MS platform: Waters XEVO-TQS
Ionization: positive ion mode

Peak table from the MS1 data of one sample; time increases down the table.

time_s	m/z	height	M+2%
9	281.227	3.8e6	-
17	138.937	6.3e6	-
17	138.809	6.1e6	-
17	199.070	3.7e6	-
17	129.651	3.2e6	-
17	127.089	2.4e6	-
17	197.213	2.3e6	-
19	146.430	9.8e7	-
19	144.381	9.3e7	-
19	147.454	8.8e7	-
19	145.533	7.2e7	-
19	146.366	5.7e7	-
19	146.302	5.3e7	-
19	146.174	5.2e7	-
19	145.789	4.8e7	-
19	146.238	4.6e7	-
19	145.661	4.6e7	-
19	144.316	4.6e7	-
19	146.110	4.5e7	-
19	145.982	4.3e7	-
19	145.853	4.1e7	-
19	145.918	4.1e7	-
19	147.519	4.0e7	-
19	178.193	3.9e7	-
19	145.725	3.9e7	-
19	145.597	3.9e7	-
19	235.955	3.7e7	-
19	178.321	3.7e7	-
19	146.046	3.7e7	-
19	235.827	3.3e7	-
19	235.763	3.2e7	-
19	236.019	3.1e7	-
19	144.252	3.0e7	-
19	235.891	3.0e7	-
19	236.147	2.9e7	-
19	226.798	2.9e7	-
19	235.571	2.7e7	-
19	236.211	2.7e7	-
19	235.699	2.6e7	-
19	236.083	2.6e7	-
19	235.635	2.6e7	-
19	234.034	2.4e7	-
19	233.714	2.1e7	-
19	233.842	2.1e7	-
19	195.099	2.0e7	-
19	177.617	1.9e7	-
19	147.967	1.9e7	-
19	148.031	1.9e7	-
19	235.507	1.9e7	-
19	234.226	1.8e7	-
19	147.903	1.8e7	-
19	147.711	1.8e7	-
19	147.775	1.8e7	-
19	234.098	1.8e7	-
19	147.839	1.7e7	-
19	147.583	1.7e7	-
19	144.188	1.7e7	-
19	233.649	1.7e7	-
19	234.162	1.7e7	-
19	100.064	1.6e7	-
19	234.290	1.6e7	-
19	100.128	1.6e7	-
19	195.292	1.6e7	-
19	194.907	1.6e7	-
19	148.095	1.6e7	-
19	148.287	1.6e7	-
19	148.223	1.6e7	-
19	148.159	1.5e7	-
19	100.320	1.5e7	-
19	99.807	1.5e7	-
19	99.999	1.4e7	-
19	100.256	1.4e7	-
19	100.384	1.4e7	-
19	194.843	1.4e7	-
19	100.192	1.4e7	-
19	234.354	1.3e7	-
19	233.457	1.3e7	-
19	195.356	1.3e7	-
19	99.871	1.3e7	-
19	233.521	1.3e7	-
19	195.420	1.3e7	-
19	99.935	1.3e7	-
19	236.403	1.2e7	-
19	148.351	1.2e7	-
19	148.991	1.1e7	-
19	238.132	1.1e7	-
19	149.055	1.1e7	-
19	121.838	1.1e7	-
19	99.743	1.0e7	-
19	148.863	1.0e7	-
19	122.158	9.6e6	-
19	121.774	9.5e6	-
19	122.094	9.4e6	-
19	148.735	9.2e6	-
19	221.163	8.8e6	-
19	113.833	7.2e6	-
19	114.281	6.7e6	-
19	133.878	6.2e6	-
19	199.198	5.7e6	-
21	125.745	5.1e6	-
21	170.701	4.7e6	-
21	125.937	3.4e6	-
21	126.321	3.1e6	-
21	114.409	2.7e6	-
21	124.079	2.7e6	-
21	125.681	2.4e6	-
21	222.123	2.4e6	-
23	113.769	2.8e6	-
25	143.356	3.2e6	-
28	174.159	3.4e6	-
28	73.613	2.9e6	-
28	219.177	2.8e6	-
28	118.444	2.5e6	-
30	116.907	4.3e6	-
30	157.765	2.2e6	-
30	119.212	2.1e6	-
32	199.262	2.6e6	-
32	280.971	2.5e6	-
32	120.045	2.5e6	-
32	182.228	2.2e6	-
34	173.775	3.5e6	-
34	87.703	3.5e6	-
34	132.213	3.1e6	-
34	197.021	2.9e6	-
34	126.385	2.7e6	-
34	281.163	2.5e6	-
34	114.473	2.5e6	-
34	132.149	2.3e6	-
34	221.931	2.2e6	-
36	131.572	4.7e6	-
36	129.011	4.4e6	-
36	174.351	3.8e6	-
36	219.113	2.6e6	-
36	173.647	2.3e6	-
36	185.046	2.1e6	-
36	113.320	1.9e6	-
38	131.893	3.2e6	-
38	101.216	3.0e6	-
38	129.331	2.7e6	-
38	118.892	2.4e6	-
38	128.755	2.2e6	-
38	132.021	2.2e6	-
40	176.849	3.9e6	-
40	174.095	3.8e6	-
40	158.149	2.7e6	-
40	100.896	2.6e6	-
40	233.585	2.3e6	-
40	194.203	2.1e6	-
42	132.853	3.2e6	-
42	218.921	3.0e6	-
42	113.833	3.0e6	-
42	194.139	2.5e6	-
42	233.906	2.5e6	-
44	161.543	3.5e6	-
44	176.656	3.5e6	-
44	116.715	3.5e6	-
44	116.779	3.0e6	-
44	196.828	2.6e6	-
44	127.282	2.6e6	-
44	196.893	2.5e6	-
46	173.839	4.7e6	-
46	86.614	3.6e6	-
46	87.639	3.0e6	-
46	129.651	3.0e6	-
46	159.302	2.3e6	-
46	172.238	2.0e6	-
46	95.196	1.9e6	-
48	86.678	4.9e6	-
48	118.380	3.8e6	-
48	218.857	3.1e6	-
48	128.947	3.0e6	-
48	129.267	2.5e6	-
48	128.690	2.5e6	-
48	281.419	2.4e6	-
50	118.188	4.2e6	-
50	132.917	2.8e6	-
50	159.174	2.7e6	-
50	162.952	2.4e6	-
52	125.809	4.1e6	-
52	157.893	3.7e6	-
52	127.346	3.6e6	-
52	86.166	3.2e6	-
52	219.241	2.8e6	-
52	174.287	2.6e6	-
52	129.587	2.6e6	-
52	158.982	2.3e6	-
52	162.312	2.3e6	-
52	157.957	2.2e6	-
52	124.976	2.1e6	-
52	113.961	2.0e6	-
54	174.415	3.7e6	-
54	112.808	3.3e6	-
54	159.110	2.9e6	-
54	126.769	2.8e6	-
54	157.125	2.3e6	-
56	83.989	4.5e6	-
56	117.803	4.0e6	-
56	198.878	3.0e6	-
56	159.366	2.0e6	-
58	84.181	5.7e6	-
